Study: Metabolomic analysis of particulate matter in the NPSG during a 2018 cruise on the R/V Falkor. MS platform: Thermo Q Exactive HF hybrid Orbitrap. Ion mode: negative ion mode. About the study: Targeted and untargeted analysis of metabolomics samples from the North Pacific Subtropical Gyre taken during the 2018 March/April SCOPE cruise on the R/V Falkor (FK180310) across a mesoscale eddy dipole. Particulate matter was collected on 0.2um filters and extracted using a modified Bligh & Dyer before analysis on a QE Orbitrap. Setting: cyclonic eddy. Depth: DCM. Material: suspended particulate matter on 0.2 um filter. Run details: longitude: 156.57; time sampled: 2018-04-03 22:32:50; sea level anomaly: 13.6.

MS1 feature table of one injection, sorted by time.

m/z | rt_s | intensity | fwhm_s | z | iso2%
237.124 | 596 | 1.2e5 | 36 | - | -
162.066 | 596 | 1.2e5 | 11 | - | -
135.982 | 596 | 1.1e5 | 8 | - | -
96.976 | 597 | 1.7e5 | 34 | - | -
114.019 | 597 | 1.5e5 | 16 | - | -
117.055 | 597 | 1.1e5 | 28 | - | -
83.993 | 597 | 8.7e4 | 20 | - | -
153.018 | 597 | 8.1e4 | 8 | - | -
97.040 | 597 | 7.4e4 | 5 | - | -
60.869 | 598 | 5.7e5 | 12 | - | -
203.092 | 598 | 2.5e5 | 41 | - | -
71.013 | 598 | 2.2e5 | 32 | - | -
203.056 | 598 | 1.2e5 | 33 | - | -
157.997 | 598 | 8.3e4 | 20 | - | -
129.055 | 598 | 4.0e5 | 209 | - | -
267.072 | 598 | 2.4e5 | 14 | - | -
101.060 | 598 | 2.3e5 | 64 | - | -
143.070 | 599 | 3.8e5 | 74 | - | -
115.075 | 599 | 3.8e5 | 88 | - | -
60.016 | 599 | 9.8e4 | 6 | - | -
273.135 | 600 | 1.8e5 | 94 | - | -
103.998 | 600 | 8.7e4 | 27 | - | -
198.956 | 600 | 8.7e4 | 7 | - | -
174.940 | 600 | 8.5e4 | 10 | - | -
130.040 | 601 | 2.9e5 | 5 | - | -
391.123 | 601 | 1.6e5 | 14 | - | -
217.108 | 601 | 1.3e5 | 77 | - | -
144.056 | 601 | 1.0e5 | 8 | - | -
261.099 | 601 | 8.2e4 | 7 | - | -
256.947 | 601 | 7.6e4 | 7 | - | -
113.060 | 602 | 1.4e5 | 46 | - | -
74.961 | 603 | 4.3e5 | 4 | - | -
61.027 | 603 | 2.3e5 | 23 | - | -
227.323 | 603 | 1.6e5 | 14 | - | -
133.984 | 604 | 5.5e5 | 48 | - | -
341.109 | 604 | 3.8e5 | 12 | - | -
352.146 | 604 | 3.2e5 | 12 | - | -
375.119 | 604 | 2.5e5 | 10 | - | -
60.957 | 604 | 2.2e5 | 34 | - | -
147.029 | 604 | 2.1e5 | 10 | - | -
155.071 | 604 | 1.2e5 | 26 | - | -
247.082 | 604 | 1.1e5 | 15 | - | -
74.024 | 605 | 9.7e4 | 28 | - | -
257.939 | 606 | 1.6e5 | 16 | - | -
185.154 | 606 | 1.1e5 | 9 | - | -
389.126 | 607 | 4.3e5 | 13 | - | -
152.970 | 607 | 1.1e5 | 27 | - | -
226.054 | 607 | 1.0e5 | 5 | - | -
121.051 | 608 | 4.9e5 | 13 | - | -
159.066 | 608 | 4.6e5 | 59 | - | -
105.045 | 608 | 3.8e5 | 15 | - | -
118.040 | 608 | 3.7e5 | 7 | - | -
107.043 | 608 | 2.9e5 | 14 | - | -
61.027 | 608 | 2.4e5 | 30 | - | -
177.077 | 608 | 2.4e5 | 14 | - | -
317.161 | 608 | 1.0e5 | 10 | - | -
169.051 | 608 | 1.0e5 | 6 | - | -
199.097 | 608 | 9.5e4 | 17 | - | -
215.092 | 609 | 2.4e5 | 77 | - | -
135.944 | 609 | 1.2e5 | 53 | - | -
96.056 | 609 | 1.1e5 | 22 | - | -
263.114 | 609 | 1.1e5 | 40 | - | -
97.040 | 610 | 8.8e4 | 8 | - | -
100.039 | 611 | 1.1e5 | 11 | - | -
127.075 | 611 | 9.7e4 | 7 | - | -
291.145 | 611 | 9.0e4 | 14 | - | -
206.075 | 612 | 2.1e5 | 52 | - | -
61.009 | 612 | 1.7e5 | 16 | - | -
60.974 | 613 | 1.6e5 | 34 | - | -
117.003 | 613 | 1.3e5 | 24 | - | -
137.035 | 613 | 1.1e5 | 18 | - | -
121.028 | 614 | 4.3e5 | 31 | - | -
185.082 | 614 | 2.2e5 | 38 | - | -
217.072 | 614 | 1.2e5 | 23 | - | -
133.051 | 616 | 3.2e5 | 9 | - | -
198.078 | 616 | 2.1e5 | 7 | - | -
162.067 | 616 | 2.0e5 | 19 | - | -
221.067 | 616 | 1.5e5 | 19 | - | -
146.071 | 616 | 1.4e5 | 19 | - | -
149.046 | 616 | 1.3e5 | 17 | - | -
198.956 | 616 | 9.1e4 | 12 | - | -
64.000 | 617 | 1.1e5 | 9 | - | -
76.969 | 617 | 6.2e5 | 126 | - | -
163.062 | 617 | 3.8e5 | 9 | - | -
85.028 | 617 | 3.6e5 | 50 | - | -
199.170 | 617 | 3.2e5 | 192 | - | -
82.029 | 617 | 3.2e5 | 21 | - | -
81.045 | 617 | 3.1e5 | 25 | - | -
180.958 | 617 | 1.8e5 | 9 | - | -
72.008 | 617 | 1.4e5 | 8 | - | -
174.940 | 617 | 1.2e5 | 10 | - | -
153.018 | 617 | 1.2e5 | 11 | - | -
103.998 | 617 | 7.8e4 | 10 | - | -
187.097 | 618 | 1.7e5 | 54 | - | -
149.962 | 620 | 1.6e5 | 63 | - | -
155.071 | 620 | 1.1e5 | 20 | - | -
160.051 | 621 | 1.5e5 | 18 | - | -
99.019 | 621 | 1.3e5 | 62 | - | -
335.172 | 621 | 8.8e4 | 10 | - | -
129.018 | 622 | 6.8e5 | 79 | - | -
60.967 | 622 | 5.4e5 | 6 | - | -
61.009 | 622 | 1.1e5 | 13 | - | -
61.002 | 623 | 4.1e5 | 5 | - | -
134.960 | 623 | 3.2e5 | 124 | - | -
60.978 | 623 | 1.5e5 | 9 | - | -
130.040 | 624 | 4.6e5 | 20 | - | -
92.024 | 624 | 4.6e5 | 6 | - | -
134.035 | 624 | 4.5e5 | 7 | - | -
148.051 | 624 | 4.3e5 | 7 | - | -
65.013 | 624 | 4.2e5 | 12 | - | -
171.067 | 624 | 4.1e5 | 6 | - | -
120.056 | 624 | 3.9e5 | 6 | - | -
277.130 | 624 | 2.6e5 | 115 | - | -
150.066 | 624 | 2.6e5 | 4 | - | -
138.066 | 624 | 2.2e5 | 14 | - | -
110.035 | 624 | 2.1e5 | 12 | - | -
108.019 | 624 | 2.1e5 | 8 | - | -
74.024 | 624 | 1.9e5 | 36 | - | -
125.035 | 624 | 1.6e5 | 21 | - | -
116.019 | 624 | 1.3e5 | 64 | - | -
184.007 | 624 | 1.3e5 | 51 | - | -
119.024 | 624 | 1.2e5 | 13 | - | -
202.073 | 624 | 1.1e5 | 13 | - | -
203.056 | 624 | 9.9e4 | 16 | - | -
168.004 | 624 | 9.6e4 | 8 | - | -
61.017 | 625 | 4.3e5 | 26 | - | -
68.013 | 625 | 3.6e5 | 12 | - | -
87.044 | 625 | 3.5e5 | 183 | - | -
161.081 | 625 | 2.7e5 | 77 | - | -
111.055 | 625 | 1.4e5 | 15 | - | -
111.019 | 625 | 1.2e5 | 7 | - | -
247.083 | 625 | 8.7e4 | 7 | - | -
87.008 | 626 | 4.4e5 | 9 | - | -
214.071 | 626 | 3.6e5 | 181 | - | -
127.039 | 626 | 3.0e5 | 68 | - | -
102.988 | 627 | 1.9e5 | 53 | - | -
96.976 | 627 | 1.9e5 | 47 | - | -
72.008 | 627 | 7.5e4 | 7 | - | -
135.970 | 627 | 2.9e5 | 162 | - | -
157.086 | 627 | 1.6e5 | 9 | - | -
60.974 | 627 | 1.5e5 | 35 | - | -
257.939 | 627 | 1.4e5 | 15 | - | -
61.027 | 628 | 2.2e5 | 8 | - | -
96.008 | 628 | 1.3e5 | 43 | - | -
156.942 | 629 | 4.5e5 | 4 | - | -
80.011 | 629 | 3.8e5 | 5 | - | -
172.976 | 629 | 3.0e5 | 6 | - | -
60.016 | 629 | 1.4e5 | 17 | - | -
60.870 | 630 | 4.9e5 | 6 | - | -
99.044 | 630 | 3.4e5 | 145 | - | -
256.947 | 630 | 1.2e5 | 17 | - | -
214.049 | 630 | 8.6e4 | 7 | - | -
134.981 | 631 | 6.6e5 | 18 | 1 | -
94.913 | 632 | 2.2e5 | 29 | - | -
158.008 | 632 | 1.3e5 | 35 | - | -
229.108 | 632 | 1.0e5 | 7 | - | -
95.979 | 633 | 3.3e5 | 84 | - | -
60.983 | 634 | 5.7e5 | 5 | - | -
60.870 | 634 | 5.2e5 | 5 | - | -
127.076 | 634 | 7.4e4 | 5 | - | -
157.997 | 635 | 7.8e4 | 5 | - | -
130.040 | 636 | 6.4e5 | 5 | - | -
148.051 | 636 | 5.4e5 | 6 | - | -
157.051 | 636 | 4.2e5 | 9 | - | -
134.035 | 636 | 4.1e5 | 11 | - | -
65.013 | 636 | 4.0e5 | 14 | - | -
175.061 | 636 | 4.0e5 | 77 | - | -
118.040 | 636 | 3.8e5 | 5 | - | -
133.051 | 636 | 3.8e5 | 6 | - | -
136.051 | 636 | 3.7e5 | 5 | - | -
122.035 | 636 | 3.5e5 | 8 | - | -
107.043 | 636 | 3.2e5 | 5 | - | -
186.078 | 636 | 3.1e5 | 10 | - | -
107.024 | 636 | 2.5e5 | 6 | - | -
65.997 | 636 | 2.0e5 | 8 | - | -
96.911 | 636 | 2.0e5 | 27 | - | -
124.051 | 636 | 1.8e5 | 15 | - | -
121.040 | 636 | 1.7e5 | 8 | - | -
108.019 | 636 | 1.5e5 | 9 | - | -
333.156 | 636 | 1.4e5 | 50 | - | -
273.099 | 636 | 1.3e5 | 51 | - | -
346.056 | 636 | 1.0e5 | 15 | - | -
307.140 | 636 | 1.0e5 | 13 | - | -
217.072 | 636 | 9.8e4 | 13 | - | -
125.060 | 636 | 8.9e4 | 11 | - | -
83.993 | 636 | 1.1e5 | 46 | - | -
259.119 | 637 | 2.0e5 | 99 | - | -
180.957 | 638 | 5.1e5 | 5 | - | -
154.947 | 638 | 1.6e5 | 67 | - | -
317.161 | 638 | 1.1e5 | 13 | - | -
93.960 | 639 | 8.2e4 | 10 | - | -
156.000 | 641 | 2.6e5 | 137 | - | -
111.044 | 641 | 1.1e5 | 22 | - | -
152.035 | 641 | 9.4e4 | 14 | - | -
227.322 | 643 | 1.5e5 | 5 | - | -
94.963 | 643 | 1.3e5 | 27 | - | -
229.108 | 643 | 7.7e4 | 5 | - | -
61.998 | 644 | 1.7e5 | 6 | - | -
136.076 | 645 | 1.3e5 | 64 | - | -
172.957 | 646 | 3.5e5 | 68 | - | -
